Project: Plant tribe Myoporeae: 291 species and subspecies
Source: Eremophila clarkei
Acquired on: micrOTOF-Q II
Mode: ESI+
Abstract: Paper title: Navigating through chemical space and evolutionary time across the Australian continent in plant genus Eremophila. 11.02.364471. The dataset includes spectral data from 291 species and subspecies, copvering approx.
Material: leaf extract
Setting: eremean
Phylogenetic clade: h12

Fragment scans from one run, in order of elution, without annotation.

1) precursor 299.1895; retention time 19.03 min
abundant: 145.1020 159.1154 223.1525 253.1936
less abundant: 105.0694 109.1023 157.1008 169.0969 171.1125 211.1487

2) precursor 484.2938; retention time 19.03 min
abundant: 159.1158 189.1632 299.2009
less abundant: 187.1462 190.1647 195.0996 211.1455 223.1428 253.1937 271.2019

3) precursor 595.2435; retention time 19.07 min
abundant: 157.1018 453.1907

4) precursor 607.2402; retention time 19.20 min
abundant: 227.1703 263.2044 547.2360 579.2450 579.3267 580.2592
less abundant: 373.1283

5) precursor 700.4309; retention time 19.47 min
abundant: 331.1898 332.1920
less abundant: 271.1739 273.1500 285.1828 287.1677 289.1811 299.1958 313.1775 349.1896

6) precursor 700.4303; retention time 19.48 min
abundant: 331.1898
less abundant: 271.1703 285.1896 287.1611 313.1818 332.1989 349.2030
low abundance: 281.1884 288.1650 314.1834

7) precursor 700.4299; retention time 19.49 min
abundant: 331.1905
less abundant: 271.1676 285.1790 287.1659 313.1803 332.1912
low abundance: 299.2066 314.1806 333.1977 349.1990

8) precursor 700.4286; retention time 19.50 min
abundant: 331.1889
less abundant: 271.1648 285.1846 287.1588 313.1782 332.1963 349.2001
low abundance: 273.1410 299.1996 314.1774

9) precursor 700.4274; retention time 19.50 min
abundant: 331.1890
less abundant: 271.1650 285.1835 287.1634 313.1802 332.1924 349.2029
low abundance: 137.0603 288.1632 700.4365

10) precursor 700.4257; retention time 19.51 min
abundant: 331.1895
less abundant: 271.1685 285.1882 287.1573 313.1802 332.1927 349.2002
low abundance: 137.0595 273.1462 317.2159

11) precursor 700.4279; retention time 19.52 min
abundant: 331.1902
less abundant: 271.1656 285.1851 287.1629 313.1782 332.1956 349.1971
low abundance: 137.0597 273.1505 317.2103

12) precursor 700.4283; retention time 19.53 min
abundant: 331.1887
less abundant: 271.1664 285.1883 287.1588 313.1787 332.1927
low abundance: 273.1429 299.2009 317.2073 349.1938

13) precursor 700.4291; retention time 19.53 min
abundant: 331.1889
less abundant: 271.1686 287.1633 313.1806 332.1896 349.2001
low abundance: 285.1819 295.1649 299.2032 700.4337

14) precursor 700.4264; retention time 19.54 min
abundant: 331.1904
less abundant: 271.1659 285.1825 287.1618 299.1966 313.1772 317.2151 332.1922 349.1973
low abundance: 333.1924

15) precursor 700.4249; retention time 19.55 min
abundant: 331.1898
less abundant: 271.1686 287.1604 299.2035 313.1741 332.1953
low abundance: 137.0616 285.1863 295.1651 349.1941

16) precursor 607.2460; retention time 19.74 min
abundant: 607.2526
less abundant: 547.2235 547.2735 548.2342
low abundance: 177.0895 189.1678 252.1614 491.3217 589.2182

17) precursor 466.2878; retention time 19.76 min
abundant: 253.1976 263.1719 281.1898 299.1999
less abundant: 163.1421 211.1486 223.1679 239.1410 254.1913 300.2009

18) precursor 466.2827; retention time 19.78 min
abundant: 239.1419 253.1932 263.1785 281.1873 299.2012
less abundant: 211.1505 225.1220 264.1807 282.1908 300.2058

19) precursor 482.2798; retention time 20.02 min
abundant: 137.0577 159.1160 279.1730 297.1841 315.1936
less abundant: 157.0994 187.1451 251.1784 269.1883 298.1902

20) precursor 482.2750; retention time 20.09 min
abundant: 137.0612 159.1139 279.1734 297.1833
less abundant: 157.0965 187.1500 251.1808 269.1918 298.1864 315.1971

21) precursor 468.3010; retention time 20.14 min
abundant: 121.1013 283.2030 301.2153
less abundant: 137.0573 189.1634 191.1759 203.1804 255.2135 284.2066 302.2186

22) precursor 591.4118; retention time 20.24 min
abundant: 411.3600
less abundant: 412.3716 429.3688
low abundance: 411.4897 413.3714 430.3776 430.4587 431.3668 515.0392 538.4512

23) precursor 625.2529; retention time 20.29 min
abundant: 625.2616
less abundant: 566.2413
low abundance: 269.1412 279.2196 538.2061 538.2664 538.3580 565.2269 573.3524 574.3489

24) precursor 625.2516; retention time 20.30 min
abundant: 625.2598
less abundant: 565.2474
low abundance: 503.2525 521.2538 538.2507 539.2799 566.2774 581.2618 603.2094 607.2540

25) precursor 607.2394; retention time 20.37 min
abundant: 519.3779

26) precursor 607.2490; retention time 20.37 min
abundant: 607.2504
less abundant: 547.2269
low abundance: 191.1813

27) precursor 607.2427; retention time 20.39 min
abundant: 547.2414 547.3432

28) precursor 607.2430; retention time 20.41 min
abundant: 607.2516
less abundant: 547.2258
low abundance: 548.2222 565.1989 571.3852

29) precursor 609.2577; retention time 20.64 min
abundant: 591.2619 592.2647
less abundant: 531.2283 532.2415 559.2422 593.2701
low abundance: 550.2553 577.2435

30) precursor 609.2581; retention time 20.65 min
abundant: 591.2546 592.2596
less abundant: 531.2430
low abundance: 532.2410 550.2585 559.2511 593.2619

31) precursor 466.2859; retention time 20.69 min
abundant: 137.0583 159.1125 299.1978
less abundant: 153.0881 173.1312 243.1401 253.1917 281.1894 282.1897 300.2000

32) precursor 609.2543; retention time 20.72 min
abundant: 591.2529 592.2594
less abundant: 531.2397 559.2241 593.2589
low abundance: 549.2410 550.2548 560.2291 577.2585

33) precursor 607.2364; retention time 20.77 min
abundant: 591.2474 591.3049
less abundant: 147.1169 531.2291 547.2369 549.2439 559.2231 577.2622 591.4297 592.2645

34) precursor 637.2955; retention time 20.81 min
abundant: 581.2393 582.2364
less abundant: 393.0831 525.1879
low abundance: 175.1500 273.2056 337.0249 526.1682 621.3269 622.3422

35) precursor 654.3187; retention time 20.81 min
abundant: 637.3005
less abundant: 299.1851 581.2458 638.3070
low abundance: 287.2590 300.1904 525.1492 582.2326 637.4583 639.2935

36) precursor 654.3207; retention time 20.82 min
abundant: 637.3030 638.3068
less abundant: 581.2452 639.2998
low abundance: 315.1987 315.3246 317.2046 582.2272 582.3436 639.4246

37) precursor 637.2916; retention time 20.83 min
abundant: 581.2414 637.3005
less abundant: 525.1754 582.2513
low abundance: 161.1485 393.0768 393.1302 449.1726 526.1599 583.2399

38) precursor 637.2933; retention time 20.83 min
abundant: 581.2417 637.3027
less abundant: 525.1921 582.2472
low abundance: 83.0437 337.0185 393.0859 525.2640 582.4177 583.3527

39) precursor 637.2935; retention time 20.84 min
abundant: 581.2397
less abundant: 525.1831 582.2359 583.2552
low abundance: 77.1108 147.1173 189.1609 337.0194 393.0817 526.1801

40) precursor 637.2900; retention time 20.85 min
abundant: 581.2374 637.2966
less abundant: 525.1808 582.2451
low abundance: 253.2032 279.2013 313.2711 316.2030 393.0854 583.2421

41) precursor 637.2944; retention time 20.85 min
abundant: 581.2390
less abundant: 525.1783 582.2487
low abundance: 147.1154 337.0369 387.1868 393.0863 526.1741 583.2413 583.3365

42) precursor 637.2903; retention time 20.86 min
abundant: 581.2420 582.2401
less abundant: 393.0862 525.1759 583.2587
low abundance: 231.1777 337.0379 526.1976

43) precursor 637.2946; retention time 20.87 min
abundant: 581.2433 582.2391 637.2981
less abundant: 581.3637 582.3416
low abundance: 393.1001 525.1860 526.1778 581.4659 583.2422

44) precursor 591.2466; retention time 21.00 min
abundant: 191.2012 271.2530 299.1390 468.3900 531.3262

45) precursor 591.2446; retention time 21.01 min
abundant: 291.2236 317.2518 363.1290 531.2505

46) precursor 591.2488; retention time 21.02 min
abundant: 576.2119 578.8284

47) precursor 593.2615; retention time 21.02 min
abundant: 591.2542
less abundant: 205.1519 315.2178 533.2709

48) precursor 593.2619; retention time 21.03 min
abundant: 591.2553
less abundant: 315.2252 512.9479

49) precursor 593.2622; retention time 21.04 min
abundant: 591.2573
less abundant: 139.0796 432.3681 533.2455

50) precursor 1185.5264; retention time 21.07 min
abundant: 593.2748 594.2775
less abundant: 591.2888 595.2643
low abundance: 466.3565 485.3767 592.2665 592.9780 595.4285

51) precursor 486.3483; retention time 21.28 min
abundant: 297.1823 315.1961
less abundant: 81.0684 137.1326 161.1312 201.0897 205.1580 269.1907 316.1967 333.2018

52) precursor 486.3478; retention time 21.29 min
abundant: 315.1953
less abundant: 81.0701 137.0583 137.1322 161.1323 201.0891 205.1576 297.1847 298.1812 316.1979

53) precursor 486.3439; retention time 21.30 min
abundant: 205.1567 297.1881 315.1943
less abundant: 81.0687 137.1326 161.1320 201.0894 269.1905 298.1932 316.1933

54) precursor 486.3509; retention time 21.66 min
abundant: 137.1310 315.1957 333.2083
less abundant: 81.0701 217.1675 218.1638 243.1326 297.1826 316.2000 334.2095

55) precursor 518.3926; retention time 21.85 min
abundant: 227.1259 245.1361 313.2697 483.3673
less abundant: 171.0986 243.1173 246.1421 314.2769 484.3741
low abundance: 228.1246

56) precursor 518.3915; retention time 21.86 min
abundant: 227.1284 245.1367 313.2713
less abundant: 125.0941 171.1021 228.1300 246.1424 314.2783 483.3668 484.3668

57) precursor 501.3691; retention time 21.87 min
abundant: 171.1015 227.1266 245.1402 313.2703 483.3662
less abundant: 71.0857 125.0970 228.1327 314.2788 484.3796

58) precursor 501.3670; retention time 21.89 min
abundant: 227.1280 245.1392 313.2734 483.3621
less abundant: 97.0991 125.0942 171.0988 189.1103 314.2745 484.3602

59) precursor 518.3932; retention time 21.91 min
abundant: 227.1279 245.1380 313.2710 483.3615
less abundant: 171.1026 228.1304 246.1441 314.2828 314.3252 484.3654

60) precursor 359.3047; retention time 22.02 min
abundant: 69.0699 71.0853 81.0697 83.0854 85.1000 95.0852 109.1006
less abundant: 97.1047 111.1161 341.3071

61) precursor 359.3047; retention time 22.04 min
abundant: 71.0849 81.0697 83.0842 85.0999 95.0854 109.1020
less abundant: 67.0540 99.1164 111.1158 267.2687

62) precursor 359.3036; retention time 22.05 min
abundant: 71.0853 81.0693 85.1001 95.0857 97.1015 109.1008 123.1165
less abundant: 67.0551 69.0696 83.0830

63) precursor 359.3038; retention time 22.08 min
abundant: 71.0844 81.0698 85.1006 95.0846 97.1022 109.1005
less abundant: 67.0534 83.0839 99.1160 267.2718

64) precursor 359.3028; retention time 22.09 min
abundant: 71.0850 85.1004 95.0862 97.1024 109.0993
less abundant: 81.0703 83.0857 99.1178 123.1173 267.2666

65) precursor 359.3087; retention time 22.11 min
abundant: 71.0855 81.0714 85.1009 95.0845 109.0996
less abundant: 69.0702 97.1012 111.1156 123.1157 267.2678

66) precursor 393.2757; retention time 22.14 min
abundant: 376.2585 377.2613
low abundance: 278.1947 293.1886 376.3897

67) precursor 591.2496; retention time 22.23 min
abundant: 591.2570
less abundant: 259.2013
low abundance: 139.1386 239.2350

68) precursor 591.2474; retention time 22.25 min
abundant: 337.1892 565.0588

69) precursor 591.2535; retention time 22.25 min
abundant: 591.2562
low abundance: 248.2151 285.2257 313.2730 532.4510 547.2295 554.3403 559.2841

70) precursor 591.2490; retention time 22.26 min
abundant: 591.2552
low abundance: 475.3268 487.3532

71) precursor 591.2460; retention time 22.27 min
abundant: 531.2368 559.2189 575.4145 579.1229

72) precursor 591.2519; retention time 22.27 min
abundant: 591.2562
low abundance: 85.1068 191.1702 241.1866 476.2450 486.2088 531.2458 541.2585 559.2066

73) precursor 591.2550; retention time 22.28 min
abundant: 591.2562
low abundance: 147.1079 230.1624

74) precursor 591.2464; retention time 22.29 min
abundant: 313.2726 571.5249

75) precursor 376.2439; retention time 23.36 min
abundant: 209.1302 292.2049 293.1782 302.1855 302.2356 303.1868
less abundant: 171.1254 219.1038 275.1584

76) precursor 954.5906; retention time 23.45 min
abundant: 335.2620 613.4771
less abundant: 145.0546 163.0599 333.2491 336.2699 595.4470 613.7059 614.4883 615.4680

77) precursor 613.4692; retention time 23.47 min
abundant: 613.4775
less abundant: 259.1953 261.2272 335.2550 336.2659 337.2724
low abundance: 81.0674 121.0996 303.2466 333.2445

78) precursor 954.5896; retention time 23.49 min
abundant: 335.2560 613.4825 614.4850
less abundant: 163.0594 261.2260 333.2374 336.2585 337.2693 595.4654 597.4559

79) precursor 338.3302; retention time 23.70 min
abundant: 69.0696 71.0855 83.0850 97.1011 100.0751 111.1160
less abundant: 85.1000 95.0868 114.0905 135.1173

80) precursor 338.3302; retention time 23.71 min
abundant: 69.0699 71.0844 81.0696 83.0853 95.0854 97.0648 97.1010 111.1158 114.0912 121.1009

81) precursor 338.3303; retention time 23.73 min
abundant: 69.0695 71.0848 81.0692 83.0848 95.0863 97.0635 97.1010 100.0755 114.0900 135.1161

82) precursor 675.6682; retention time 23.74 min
abundant: 338.3441
less abundant: 321.3140 339.3448
low abundance: 206.1665 229.1437 313.2747 327.2948 339.4021 340.3427

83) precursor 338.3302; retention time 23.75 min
abundant: 69.0693 71.0852 81.0700 83.0854 95.0856 97.1011 100.0754 111.1158 114.0905 121.0998

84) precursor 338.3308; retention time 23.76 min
abundant: 69.0695 71.0852 81.0688 83.0852 95.0855 97.1013 100.0749 109.1008 111.1165 114.0900

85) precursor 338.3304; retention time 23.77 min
abundant: 69.0697 81.0698 83.0857 95.0856 97.1010 100.0761 111.1164 114.0910
less abundant: 71.0852 135.1156

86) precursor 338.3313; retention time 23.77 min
abundant: 69.0695 71.0862 81.0696 83.0851 95.0848 97.1009 100.0755 111.1174 114.0910 135.1160

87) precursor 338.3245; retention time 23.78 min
abundant: 69.0701 71.0849 81.0691 83.0851 95.0855 97.1010 114.0912
less abundant: 100.0747 109.1000 121.1003

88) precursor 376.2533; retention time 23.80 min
abundant: 376.2580
less abundant: 292.2000 293.1870 302.1863
low abundance: 374.2668

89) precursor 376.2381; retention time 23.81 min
abundant: 292.2007 293.1798 293.2344 302.1819 302.2286
less abundant: 209.1209

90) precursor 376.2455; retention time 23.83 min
abundant: 292.2076 302.1807
less abundant: 209.1270 210.1218 293.1968 303.1813

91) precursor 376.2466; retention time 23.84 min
abundant: 292.2012 293.1877 302.1873
less abundant: 209.1250 294.1912 301.2775

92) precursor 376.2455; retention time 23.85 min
abundant: 209.1353 275.1795 292.2132 293.1894 302.1847 358.2415

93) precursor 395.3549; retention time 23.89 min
abundant: 376.2587 377.2576
less abundant: 81.0683 302.1818 378.2655
low abundance: 95.0877 123.1197 147.1235 161.1295 378.3256

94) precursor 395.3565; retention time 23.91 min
abundant: 376.2556 377.2630
less abundant: 81.0692 133.0994 145.0995 161.1396 378.2596
low abundance: 85.1040 163.1468 303.2114

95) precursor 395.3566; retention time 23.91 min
abundant: 376.2560 377.2616
less abundant: 81.0686 95.0854 133.0988 135.1165 145.1012 147.1118 159.1182 395.3607

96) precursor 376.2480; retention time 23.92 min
abundant: 209.1247 292.1982 293.1879 293.3544 302.1880
less abundant: 231.2085

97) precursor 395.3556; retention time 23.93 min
abundant: 376.2574 377.2570
less abundant: 69.0721 81.0675 95.0855 97.0988 133.1013 145.1041 147.1188 378.2543

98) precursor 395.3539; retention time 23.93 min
abundant: 376.2537 377.2652
less abundant: 81.0704 95.0832 107.0841 133.0979 147.1147 159.1193 378.2693
low abundance: 105.0666

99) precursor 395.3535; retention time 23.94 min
abundant: 376.2586 377.2608
less abundant: 69.0688 71.0840 81.0676 85.1000 107.0830 145.1022 159.1193 378.2577

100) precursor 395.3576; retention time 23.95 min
abundant: 376.2544 377.2598
less abundant: 69.0704 71.0835 81.0753 83.0837 95.0839 107.0848 145.0989 161.1275
